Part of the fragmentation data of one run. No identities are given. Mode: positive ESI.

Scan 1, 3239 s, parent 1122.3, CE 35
strong (>30%): 891.2 1122.0
medium (5-30%): 501.9 991.2

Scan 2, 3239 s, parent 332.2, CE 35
strong (>30%): 213.1 296.9 315.1
medium (5-30%): 157.1

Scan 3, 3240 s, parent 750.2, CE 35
strong (>30%): 411.2 733.4

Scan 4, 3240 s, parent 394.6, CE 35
strong (>30%): 281.1 376.3
medium (5-30%): 200.9 223.4 336.1

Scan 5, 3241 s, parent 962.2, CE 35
strong (>30%): 814.7 944.5

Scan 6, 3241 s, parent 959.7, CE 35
strong (>30%): 304.4
medium (5-30%): 385.3

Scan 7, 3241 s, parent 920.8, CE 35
strong (>30%): 481.8 744.3 756.7 911.2
medium (5-30%): 844.5 876.6

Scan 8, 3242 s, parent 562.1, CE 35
strong (>30%): 242.3 393.8 516.9 543.8

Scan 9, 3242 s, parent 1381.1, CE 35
strong (>30%): 964.0 978.2 1108.3

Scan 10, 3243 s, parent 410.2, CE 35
strong (>30%): 339.6 366.4 393.5
medium (5-30%): 392.3

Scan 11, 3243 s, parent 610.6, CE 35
strong (>30%): 465.7 474.2 551.8 591.8

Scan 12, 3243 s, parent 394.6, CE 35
strong (>30%): 250.9 265.2 316.0 335.3 376.6
medium (5-30%): 193.3 205.0 211.1 370.8 377.4

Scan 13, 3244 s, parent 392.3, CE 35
strong (>30%): 150.1 151.0 260.3 278.9 328.7 341.4 354.0
medium (5-30%): 261.0 280.2 350.9

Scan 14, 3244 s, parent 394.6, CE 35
strong (>30%): 348.0 375.9 377.4
medium (5-30%): 181.1 251.4 303.2 309.1 321.0 330.5 334.8 340.9 358.3

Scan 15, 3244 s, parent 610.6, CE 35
strong (>30%): 574.1
medium (5-30%): 355.4

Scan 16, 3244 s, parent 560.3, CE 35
strong (>30%): 307.4 459.8
medium (5-30%): 213.0 485.5

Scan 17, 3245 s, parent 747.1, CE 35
strong (>30%): 711.3 725.0
medium (5-30%): 282.9 389.4 738.0

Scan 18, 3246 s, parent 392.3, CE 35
strong (>30%): 149.0 149.9 167.1 279.3 357.0 374.7
medium (5-30%): 130.9 140.4 201.0 205.8 246.9 260.3 261.5 265.1 325.7

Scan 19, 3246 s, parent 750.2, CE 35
strong (>30%): 590.1 705.7

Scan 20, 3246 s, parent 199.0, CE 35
strong (>30%): 158.0 181.1
medium (5-30%): 58.1 69.0 72.0 78.7 82.8 91.0 94.9 96.9 106.9 120.9 134.9 139.1 154.7
weak (<5%): 95.9 105.0 108.0 110.0 126.0 135.9

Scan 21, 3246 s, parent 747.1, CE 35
strong (>30%): 747.1
medium (5-30%): 392.2

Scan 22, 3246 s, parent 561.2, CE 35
strong (>30%): 190.4 515.5
medium (5-30%): 193.4

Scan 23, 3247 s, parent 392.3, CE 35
strong (>30%): 149.0 149.9 167.0 221.2 260.7 261.7 279.3 374.5
medium (5-30%): 121.0 122.9 133.1 215.0 280.2 283.8 338.9 342.8 351.3 356.4

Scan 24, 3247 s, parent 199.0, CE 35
strong (>30%): 79.1 85.9 97.9 125.1 152.9 157.9 181.2
medium (5-30%): 53.2 74.1 82.6 106.7 110.0 114.0 135.0 140.1 141.2 155.2 157.0 162.9 169.1 180.5
weak (<5%): 127.5 131.6

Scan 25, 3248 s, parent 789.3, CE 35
strong (>30%): 659.7

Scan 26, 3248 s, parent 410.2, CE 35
strong (>30%): 306.0 386.2 389.2 392.2
medium (5-30%): 401.6

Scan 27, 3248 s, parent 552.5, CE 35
strong (>30%): 397.5 496.3 506.8 507.6 533.7 534.6 535.4

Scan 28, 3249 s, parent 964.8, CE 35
strong (>30%): 805.6

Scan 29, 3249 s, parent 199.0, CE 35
strong (>30%): 157.7 181.0
medium (5-30%): 76.9 78.8 95.1 96.1 97.0 100.2 107.7 111.0 121.9 125.1 128.9 152.7 155.9 180.1 182.0
weak (<5%): 69.0 83.9 107.1 128.0 136.0

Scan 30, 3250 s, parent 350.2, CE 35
strong (>30%): 251.4 292.0 318.9 332.4
medium (5-30%): 304.4

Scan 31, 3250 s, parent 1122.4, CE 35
strong (>30%): 878.1 890.3 990.2 991.2 1122.2
medium (5-30%): 375.6 666.3 858.1 933.7

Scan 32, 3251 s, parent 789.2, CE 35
strong (>30%): 603.5

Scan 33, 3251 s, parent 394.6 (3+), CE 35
strong (>30%): 376.0 377.0
medium (5-30%): 122.0 197.2 257.3 267.3 286.3 334.3 337.4
weak (<5%): 270.8 353.2

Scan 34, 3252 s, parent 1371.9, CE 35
strong (>30%): 451.0 1310.0

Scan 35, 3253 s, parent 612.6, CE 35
strong (>30%): 586.8
medium (5-30%): 564.8

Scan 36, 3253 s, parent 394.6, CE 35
strong (>30%): 223.1 377.2
medium (5-30%): 153.1 222.0 358.6

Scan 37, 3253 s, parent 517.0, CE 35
strong (>30%): 287.5 294.4 334.0 498.3 508.2

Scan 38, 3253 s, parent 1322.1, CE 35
strong (>30%): 426.1 1089.9 1190.2 1283.7
medium (5-30%): 878.3 879.0 1191.2

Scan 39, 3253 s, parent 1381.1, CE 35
strong (>30%): 425.2 505.6 525.9

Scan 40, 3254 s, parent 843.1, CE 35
strong (>30%): 721.2

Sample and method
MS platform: LTQ-FT (Thermo Fisher Scientific)
This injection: blank injection
Data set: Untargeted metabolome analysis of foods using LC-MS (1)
